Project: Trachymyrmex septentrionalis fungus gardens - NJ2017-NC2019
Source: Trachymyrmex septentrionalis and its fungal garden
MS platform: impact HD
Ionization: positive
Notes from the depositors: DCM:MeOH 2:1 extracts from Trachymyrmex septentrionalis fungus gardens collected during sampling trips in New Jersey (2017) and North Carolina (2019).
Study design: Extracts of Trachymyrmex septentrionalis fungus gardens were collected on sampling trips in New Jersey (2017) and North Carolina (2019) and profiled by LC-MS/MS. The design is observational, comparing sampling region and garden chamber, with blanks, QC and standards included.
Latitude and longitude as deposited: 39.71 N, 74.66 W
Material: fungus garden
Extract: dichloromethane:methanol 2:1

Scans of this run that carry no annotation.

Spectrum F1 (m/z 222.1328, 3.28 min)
#m/z	Relative
121.0393	1.000
91.0247	0.197
103.0260	0.195
93.0415	0.081
105.0419	0.078
105.0173	0.066
120.0538	0.054
77.0047	0.044

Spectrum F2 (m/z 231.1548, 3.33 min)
#m/z	Relative
128.1184	1.000
156.1161	0.794
85.0091	0.646
171.1179	0.491
97.0355	0.177
95.0564	0.152
138.1042	0.141
93.0401	0.119
74.0274	0.115
79.0226	0.107
82.0342	0.097
231.1536	0.096
170.1347	0.077
87.0137	0.073
182.0987	0.071
139.0885	0.069
172.1210	0.067
129.1216	0.067
69.0360	0.066
97.0114	0.058
157.1193	0.054
83.0184	0.053
86.0302	0.045
105.0418	0.044
81.0383	0.044
85.0712	0.044
121.0755	0.042

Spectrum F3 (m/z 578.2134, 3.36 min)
#m/z	Relative
192.0472	1.000
193.0533	0.550
328.1082	0.349
150.0323	0.312
194.0612	0.276
326.0918	0.236
151.0396	0.179
267.0509	0.178
312.0746	0.143
151.0167	0.129
325.0855	0.119
284.0823	0.118
343.1222	0.111
152.0480	0.110
286.0935	0.103
269.0670	0.102
575.3107	0.102
206.0648	0.094
519.1760	0.091
133.0041	0.089
385.1302	0.088
231.1548	0.087
283.0676	0.085
152.0234	0.081
123.0191	0.075
327.1049	0.070
196.0764	0.068
329.1103	0.064
460.1370	0.063
337.1574	0.062
310.1562	0.058
316.1060	0.058
401.0928	0.057
576.2921	0.054
575.2438	0.052
271.0455	0.051

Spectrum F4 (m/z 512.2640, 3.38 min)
#m/z	Relative
351.2238	1.000
369.2352	0.518
125.9968	0.500
333.2115	0.498
209.1166	0.321
494.2562	0.301
509.2622	0.232
269.1415	0.204
341.2381	0.195
323.2294	0.181
387.2423	0.180
510.2456	0.172
512.2689	0.171
370.2361	0.164
352.2253	0.162
334.2097	0.157
335.1025	0.157
510.3123	0.155
367.2192	0.150
107.0578	0.144
208.0477	0.137
305.2185	0.130
458.2292	0.129
135.0932	0.128
159.0973	0.122
171.0994	0.110
353.2358	0.109
147.0958	0.109
455.2757	0.106
339.2215	0.105
495.2535	0.105
303.1962	0.103
133.0777	0.103
211.1284	0.102
245.1397	0.101
169.0791	0.100

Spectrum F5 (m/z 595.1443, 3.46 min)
#m/z	Relative
147.0213	1.000
287.0432	0.332
148.0248	0.110
291.0749	0.071
119.0232	0.061
288.0470	0.057

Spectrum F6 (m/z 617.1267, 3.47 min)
#m/z	Relative
617.1261	1.000
147.0211	0.373
331.0690	0.345
540.0045	0.299
309.0263	0.161
308.0189	0.144
287.0440	0.123
379.0271	0.107
477.9867	0.106
558.0146	0.105
361.0157	0.105
475.9890	0.068
332.0732	0.065
455.9810	0.063
393.9638	0.060
615.0793	0.045
148.0238	0.044
343.0042	0.040
413.9704	0.037
265.0926	0.034
331.9445	0.030
119.0237	0.029
351.9537	0.028
289.9313	0.027
415.9700	0.026
380.0292	0.026
310.0287	0.023
290.9169	0.021
324.9908	0.020
288.0473	0.019
457.9799	0.017
327.0394	0.016
395.9596	0.016
353.9447	0.015
525.0718	0.015
362.0165	0.015

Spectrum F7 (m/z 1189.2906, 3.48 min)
#m/z	Relative
147.0212	1.000
287.0433	0.336
309.0861	0.258
291.0743	0.126
148.0248	0.099
165.0336	0.079
288.0462	0.051
310.0902	0.042

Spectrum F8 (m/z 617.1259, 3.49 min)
#m/z	Relative
617.1267	1.000
540.0031	0.396
331.0691	0.384
147.0213	0.268
309.0256	0.139
308.0176	0.127
287.0440	0.122
558.0164	0.119
477.9861	0.113
393.9631	0.094
475.9893	0.082
455.9815	0.076
379.0259	0.075
332.0722	0.070
361.0146	0.057
413.9700	0.050
415.9677	0.048
615.0814	0.047
310.0283	0.029
148.0238	0.028
331.9449	0.022
343.0017	0.022
351.9507	0.021
216.1056	0.019
269.9256	0.019
329.9516	0.019
416.9504	0.018
457.9746	0.018
289.9315	0.017
414.9534	0.017
352.9363	0.017
395.9597	0.017
353.9469	0.016

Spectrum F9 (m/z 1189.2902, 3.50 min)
#m/z	Relative
287.0428	1.000
147.0212	0.765
288.0464	0.149
309.0855	0.140
243.0349	0.087
213.0744	0.084
291.0760	0.075
148.0250	0.072
127.0140	0.063
387.0863	0.060
145.0268	0.056
405.0956	0.048

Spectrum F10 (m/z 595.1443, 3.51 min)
#m/z	Relative
147.0213	1.000
287.0434	0.636
288.0469	0.115
148.0247	0.104
119.0231	0.075

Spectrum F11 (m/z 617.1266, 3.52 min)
#m/z	Relative
617.1265	1.000
331.0692	0.472
540.0060	0.462
147.0213	0.185
477.9857	0.184
309.0268	0.149
308.0177	0.140
558.0160	0.139
287.0428	0.139
475.9897	0.109
393.9639	0.108
332.0734	0.084
455.9816	0.082
379.0280	0.072
413.9719	0.069
331.9445	0.063
415.9663	0.062
361.0168	0.041
615.0789	0.035
148.0256	0.031
351.9516	0.031
288.0487	0.028
457.9763	0.027
287.9353	0.026
389.1872	0.026
289.9343	0.025
310.0293	0.025
353.9469	0.021
249.0949	0.021
373.9584	0.020

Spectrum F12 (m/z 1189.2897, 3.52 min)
#m/z	Relative
287.0429	1.000
147.0213	0.294
288.0463	0.166
213.0744	0.121
243.0348	0.117
145.0265	0.113
387.0862	0.090
127.0136	0.079
405.0969	0.043

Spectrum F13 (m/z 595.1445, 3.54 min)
#m/z	Relative
147.0214	1.000
287.0433	0.573
288.0465	0.100
148.0248	0.094
119.0232	0.073

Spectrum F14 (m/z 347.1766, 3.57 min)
#m/z	Relative
201.0734	1.000
161.0386	0.321
227.0907	0.310
159.0588	0.296
329.1654	0.236
213.0740	0.147
283.1572	0.129
187.0925	0.127
145.0782	0.125
202.0771	0.123
265.1456	0.114
185.0770	0.107
219.0841	0.105
171.0606	0.100
173.0753	0.099
169.0803	0.099
161.0742	0.076
188.0640	0.046
228.0961	0.045
163.0528	0.043
189.0719	0.043
107.0588	0.041
160.0619	0.041

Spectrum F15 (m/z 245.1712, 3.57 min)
#m/z	Relative
170.1329	1.000
142.1357	0.903
185.1348	0.491
85.0087	0.435
97.0361	0.204
109.0724	0.143
107.0594	0.133
245.1723	0.130
152.1205	0.120
82.0348	0.115
171.1351	0.106
93.0416	0.092
196.1128	0.092
135.0924	0.086
79.0243	0.077
95.0565	0.076
127.0866	0.068
143.1383	0.065
145.0778	0.060
124.0601	0.059
91.0244	0.055
153.1070	0.055
105.0397	0.051
157.0438	0.051
81.0385	0.050
83.0170	0.044
141.0445	0.044
133.0769	0.043
169.0316	0.042
87.0133	0.041
188.0576	0.041

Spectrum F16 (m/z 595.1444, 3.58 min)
#m/z	Relative
147.0212	1.000
287.0428	0.543
288.0466	0.112
148.0249	0.112
245.1698	0.111
593.3219	0.061
291.0723	0.057
119.0230	0.053

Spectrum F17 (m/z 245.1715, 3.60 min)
#m/z	Relative
142.1354	1.000
170.1335	0.731
85.0095	0.484
185.1344	0.345
97.0359	0.141
152.1216	0.128
245.1708	0.114
171.1360	0.113
74.0261	0.090
143.1374	0.090
93.0409	0.081
91.0247	0.066
82.0348	0.061
87.0131	0.060
83.0549	0.058
153.1035	0.058
184.1503	0.055
105.0428	0.051
196.1165	0.050
81.0390	0.048
95.0543	0.048
135.0945	0.047
83.0200	0.047
107.0580	0.042

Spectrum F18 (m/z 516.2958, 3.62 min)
#m/z	Relative
462.2632	1.000
337.2432	0.737
125.9967	0.416
208.0471	0.349
319.2322	0.295
463.2661	0.293
227.1271	0.273
213.1471	0.210
338.2473	0.181
209.1149	0.168
199.1300	0.156
227.1637	0.140
159.0953	0.118
211.1309	0.085
320.2350	0.083
464.2634	0.081
185.1122	0.078
241.1794	0.075
229.1430	0.071
228.1300	0.065
225.1479	0.061
295.2286	0.056
171.0957	0.055
145.0789	0.053
133.0769	0.052
335.2275	0.052
197.1137	0.051
201.1461	0.051
295.1964	0.049
161.1109	0.048
157.0788	0.048
147.0934	0.046
107.0580	0.045
248.0822	0.044
131.0612	0.042
223.1312	0.042

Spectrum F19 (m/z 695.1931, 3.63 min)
#m/z	Relative
107.0217	1.000
463.1114	0.607
359.0827	0.515
231.0492	0.399
358.0747	0.364
589.1476	0.303
462.1068	0.297
451.1132	0.261
345.0663	0.252
495.1041	0.235
199.0571	0.230
464.1142	0.230
483.1035	0.228
452.1189	0.168
465.1244	0.162
371.0832	0.161
455.1058	0.143
121.0028	0.143
360.0868	0.132
363.0787	0.132
343.0860	0.129
601.1473	0.125
243.0515	0.125
569.1557	0.120
215.0550	0.114
482.0956	0.111
331.0878	0.111
461.0968	0.109
496.1078	0.104
345.0998	0.104
357.0693	0.093
602.1508	0.089
475.1160	0.088
239.0542	0.087
590.1507	0.086
571.1343	0.086

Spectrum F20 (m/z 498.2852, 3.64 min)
#m/z	Relative
125.9966	1.000
337.2432	0.920
462.2621	0.875
208.0468	0.681
353.2408	0.499
335.2252	0.436
199.1304	0.385
209.1137	0.328
159.0954	0.323
319.2332	0.303
213.1463	0.295
145.0782	0.285
227.1265	0.255
371.2519	0.245
107.0569	0.223
147.0959	0.215
185.1125	0.211
338.2461	0.210
211.1306	0.193
177.1077	0.191
123.0543	0.191
229.1409	0.187
239.1635	0.180
227.1611	0.178
295.2379	0.178
157.0800	0.177
478.2608	0.177
460.2464	0.172
498.2921	0.168
463.2697	0.167
161.1118	0.164
495.2895	0.164
225.1464	0.163
189.1106	0.161
496.2705	0.158
183.0963	0.157

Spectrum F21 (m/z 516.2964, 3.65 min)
#m/z	Relative
208.0466	1.000
337.2431	0.724
462.2627	0.620
125.9968	0.563
463.2650	0.191
319.2324	0.187
213.1474	0.160
227.1271	0.155
338.2466	0.152
209.1160	0.118
199.1288	0.081
227.1628	0.078
209.0498	0.069
255.1951	0.061
320.2359	0.061
211.1308	0.053
131.0610	0.051
241.1804	0.051
145.0780	0.050
464.2647	0.050
513.3129	0.050
210.0440	0.049
159.0959	0.049
185.1133	0.047
147.0943	0.044
254.1908	0.041

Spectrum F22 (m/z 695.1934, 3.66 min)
#m/z	Relative
107.0213	1.000
463.1115	0.667
359.0853	0.539
231.0488	0.338
345.0671	0.322
358.0752	0.311
464.1154	0.310
121.0029	0.276
331.0857	0.267
462.1057	0.263
495.1102	0.253
451.1135	0.238
199.0575	0.232
589.1481	0.230
146.0954	0.176
360.0860	0.169
452.1180	0.165
455.1127	0.161
483.1038	0.158
243.0505	0.154
590.1535	0.151
344.2336	0.146
465.1246	0.140
461.0923	0.139
496.1050	0.137
349.1907	0.134
343.0885	0.131
371.0813	0.130
345.1089	0.124
602.1481	0.118
361.0667	0.112
239.0598	0.111
108.0256	0.108
351.2067	0.104
197.0396	0.102
218.1214	0.102

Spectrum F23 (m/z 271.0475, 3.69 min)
#m/z	Relative
271.0473	1.000
152.9964	0.150
119.0233	0.041
121.0022	0.014
243.0522	0.014
145.0059	0.013
163.0181	0.013
154.0008	0.012
229.0337	0.012
91.0231	0.008
226.2011	0.008
171.0074	0.007
171.0963	0.006
105.0412	0.006
131.0591	0.006
95.0558	0.006

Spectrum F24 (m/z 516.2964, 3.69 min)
#m/z	Relative
147.9812	1.000
125.9969	0.412
480.2755	0.289
513.3137	0.252
337.2440	0.236
462.2651	0.133
208.0471	0.133
355.2543	0.126
514.3198	0.117
190.0325	0.109
393.2343	0.107
159.0950	0.104
481.2809	0.080
163.0897	0.066
213.1451	0.061
177.0708	0.058
338.2497	0.054
463.2666	0.054
133.0777	0.051
502.2555	0.051
143.0614	0.048
157.0820	0.048
107.0581	0.047
135.0913	0.046
161.0750	0.045
319.2312	0.045
227.1262	0.044
161.1135	0.044
211.1320	0.044
394.2357	0.043
148.9839	0.041
356.2560	0.040
317.1634	0.040

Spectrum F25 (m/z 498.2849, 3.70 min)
#m/z	Relative
125.9967	1.000
337.2431	0.246
355.2555	0.205
480.2743	0.128
319.2328	0.109
159.0955	0.093
356.2585	0.067
338.2472	0.066
462.2622	0.064
161.1110	0.051
199.1306	0.042

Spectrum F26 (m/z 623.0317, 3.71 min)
#m/z	Relative
623.0320	1.000
540.0045	0.850
477.9860	0.317
558.0154	0.251
455.9839	0.178
393.9641	0.174
475.9903	0.172
413.9713	0.122
331.9447	0.108
415.9671	0.101
541.0055	0.088
457.9788	0.063
289.9315	0.053
351.9509	0.053

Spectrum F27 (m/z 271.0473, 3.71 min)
#m/z	Relative
271.0475	1.000
152.9962	0.150
119.0233	0.064
121.0018	0.017
229.0332	0.017
163.0176	0.016
145.0057	0.015
225.0400	0.013
243.0524	0.013
153.9999	0.010
171.0075	0.010
187.0185	0.009
119.0604	0.008
91.0237	0.008
133.0756	0.007
227.1263	0.006
226.1998	0.006
120.0268	0.006

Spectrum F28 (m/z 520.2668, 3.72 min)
#m/z	Relative
147.9813	1.000
393.2347	0.218
518.2522	0.203
520.2675	0.161
517.3112	0.084
394.2345	0.063
392.2483	0.046
145.0771	0.044

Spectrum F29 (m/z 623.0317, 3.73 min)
#m/z	Relative
623.0316	1.000
540.0036	0.883
477.9864	0.354
558.0154	0.298
475.9901	0.212
393.9635	0.198
455.9833	0.171
413.9716	0.130
415.9668	0.125
331.9444	0.106
541.0065	0.091
351.9518	0.068
289.9318	0.067
457.9799	0.057
333.9407	0.044
353.9469	0.043
125.9667	0.041
290.9164	0.041
287.9350	0.040
269.9236	0.038

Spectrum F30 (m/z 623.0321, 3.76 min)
#m/z	Relative
540.0048	1.000
623.0313	0.985
477.9857	0.353
558.0156	0.310
475.9896	0.219
393.9640	0.207
455.9838	0.163
413.9713	0.141
331.9450	0.127
415.9670	0.126
541.0074	0.090
351.9519	0.088
289.9315	0.087
457.9774	0.060
353.9480	0.052
269.9238	0.047
333.9406	0.046
290.9147	0.042
478.9843	0.041

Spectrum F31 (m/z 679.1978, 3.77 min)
#m/z	Relative
359.0836	1.000
345.0672	0.674
453.1286	0.571
347.0819	0.492
585.1545	0.471
199.0572	0.461
346.0722	0.458
331.0861	0.422
215.0532	0.326
343.0881	0.293
107.0218	0.289
491.1102	0.268
227.0529	0.258
121.0029	0.234
360.0848	0.221
329.0714	0.216
586.1570	0.190
679.1968	0.189
479.1099	0.165
239.0567	0.158
344.0924	0.157
572.1467	0.144
454.1320	0.129
147.0205	0.122
200.0611	0.111
439.1114	0.111
463.1163	0.110
451.1111	0.103
475.1176	0.091
315.0932	0.090
492.1108	0.089
573.1528	0.087
225.0392	0.087
332.0877	0.086
348.0869	0.078
480.1116	0.067

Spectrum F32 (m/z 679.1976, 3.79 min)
#m/z	Relative
359.0829	1.000
345.0671	0.658
199.0576	0.607
585.1530	0.502
453.1280	0.470
347.0825	0.420
331.0865	0.411
346.0729	0.349
360.0855	0.308
343.0867	0.302
107.0214	0.298
121.0029	0.287
491.1086	0.270
227.0535	0.248
215.0538	0.229
586.1572	0.228
329.0709	0.221
344.0950	0.216
454.1317	0.183
479.1065	0.180
679.1975	0.177
239.0564	0.170
345.1031	0.146
492.1134	0.139
451.1162	0.120
475.1129	0.116
147.0208	0.113
211.0585	0.110
463.1107	0.104
478.1008	0.097
332.0931	0.085
253.0341	0.082
480.1130	0.082
200.0629	0.078
225.0409	0.073
287.0435	0.073

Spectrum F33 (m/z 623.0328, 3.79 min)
#m/z	Relative
623.0322	1.000
540.0042	0.826
477.9857	0.332
558.0157	0.274
475.9903	0.177
393.9646	0.166
455.9827	0.154
413.9725	0.107
415.9668	0.103
541.0071	0.086
351.9519	0.077
331.9446	0.076
457.9811	0.053
289.9315	0.045
395.9598	0.042
269.9248	0.036
353.9475	0.035

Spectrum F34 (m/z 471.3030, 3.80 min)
#m/z	Relative
471.3011	1.000
371.2108	0.565
469.2882	0.498
123.0900	0.386
324.2068	0.360
202.0886	0.353
107.0579	0.316
119.0585	0.281
133.0777	0.273
147.0926	0.234
95.0565	0.221
331.1765	0.219
109.0736	0.216
151.0893	0.196
211.0945	0.196
189.1088	0.192
137.1093	0.191
135.0935	0.187
125.0701	0.176
243.1232	0.174
175.0900	0.170
215.1271	0.169
171.0609	0.168
157.0794	0.167
161.0762	0.167
159.0953	0.166
216.1054	0.164
325.2094	0.164
427.2431	0.163
149.1103	0.159
227.1255	0.158
147.0574	0.157
209.1143	0.157
161.1131	0.156
173.0749	0.155
372.2115	0.152

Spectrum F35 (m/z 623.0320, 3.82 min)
#m/z	Relative
623.0323	1.000
540.0045	0.889
477.9852	0.341
558.0154	0.296
475.9897	0.211
455.9833	0.188
393.9637	0.184
413.9698	0.143
331.9455	0.105
415.9668	0.100
541.0064	0.085
351.9520	0.073
457.9779	0.063
289.9318	0.055
373.9572	0.047
290.9156	0.046
478.9815	0.044
333.9400	0.041
353.9488	0.041

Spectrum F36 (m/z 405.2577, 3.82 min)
#m/z	Relative
353.2391	1.000
369.2341	0.903
387.2449	0.722
351.2230	0.717
405.2573	0.608
335.2275	0.581
371.2478	0.544
159.0961	0.503
317.2165	0.335
327.2221	0.323
157.0801	0.299
185.1128	0.294
199.1301	0.294
235.1330	0.277
175.0909	0.248
370.2355	0.248
133.0753	0.242
147.0948	0.218
183.0963	0.217
209.1140	0.212
173.1117	0.211
327.1872	0.209
341.2389	0.207
352.2268	0.207
227.1291	0.201
145.0789	0.193
211.1320	0.191
333.2102	0.187
245.1380	0.182
249.1496	0.175
171.0961	0.174
95.0560	0.172
403.2084	0.169
271.1569	0.167
109.0747	0.164
131.0612	0.159

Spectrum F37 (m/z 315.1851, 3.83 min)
#m/z	Relative
189.0723	1.000
251.1655	0.293
171.0595	0.266
195.0986	0.242
269.1768	0.230
201.0732	0.153
209.1155	0.149
157.0436	0.128
215.0898	0.119
143.0633	0.115
145.0414	0.110
147.0567	0.106
129.0458	0.094
227.1277	0.089
131.0622	0.083
213.1127	0.083
223.1334	0.080
145.0784	0.079
169.0816	0.077
157.0792	0.076
183.0968	0.076
315.1867	0.073
109.0741	0.065
133.0772	0.063
155.0640	0.061
181.0817	0.061
175.0932	0.057
270.1795	0.052
269.1417	0.051
189.1098	0.048
190.0761	0.047
81.0378	0.047
119.0599	0.045
147.0938	0.045
252.1690	0.044
93.0393	0.043

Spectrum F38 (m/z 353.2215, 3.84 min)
#m/z	Relative
353.2220	1.000
159.0943	0.101
351.2103	0.088
269.1776	0.083
119.0607	0.081
227.1282	0.073
351.1684	0.072
145.0755	0.061
133.0759	0.060
121.0748	0.057
93.0405	0.057
157.0784	0.056
175.0919	0.053
140.1207	0.052
147.0935	0.052
177.1063	0.051
185.1172	0.050
197.1161	0.050
123.0928	0.049
107.0587	0.048
131.0626	0.048
333.1967	0.046
151.0906	0.045
229.0457	0.045
211.0368	0.043
173.0755	0.043
135.0964	0.042
155.0633	0.042
270.1808	0.042
189.1080	0.041
163.0544	0.040
335.2091	0.040
211.1308	0.039
173.1108	0.039
163.0900	0.038
81.0412	0.038

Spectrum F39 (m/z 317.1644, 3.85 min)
#m/z	Relative
189.0723	1.000
171.0596	0.260
201.0733	0.169
147.0592	0.129
209.1150	0.114
317.1646	0.113
190.0744	0.112
143.0617	0.111
157.0435	0.102
215.0916	0.098
251.1651	0.098
195.0985	0.082
145.0414	0.081
269.1774	0.078
129.0455	0.072
227.1283	0.069
181.0818	0.057
269.1410	0.056
196.1037	0.053
155.0621	0.053
131.0620	0.049
145.0787	0.048
271.1551	0.048
213.1113	0.047
173.0743	0.046
169.0798	0.046
235.1318	0.044
109.0733	0.041

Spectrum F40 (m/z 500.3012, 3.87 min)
#m/z	Relative
464.2788	1.000
125.9969	0.645
339.2596	0.425
201.1463	0.412
215.1628	0.318
465.2826	0.310
208.0468	0.289
321.2476	0.178
161.1110	0.165
175.1283	0.147
147.0938	0.136
177.1077	0.118
149.1094	0.116
340.2622	0.113
135.0927	0.107
189.1451	0.102
133.0770	0.101
288.1152	0.095
121.0753	0.093
159.0955	0.090
302.1307	0.090
462.2638	0.084
466.2804	0.078
187.1300	0.078
213.1467	0.071
229.1431	0.070
163.1275	0.070
337.2447	0.070
173.1131	0.067
354.1636	0.067
262.0970	0.067
243.1954	0.064
145.0785	0.064
119.0597	0.064
185.1139	0.063
189.1094	0.063
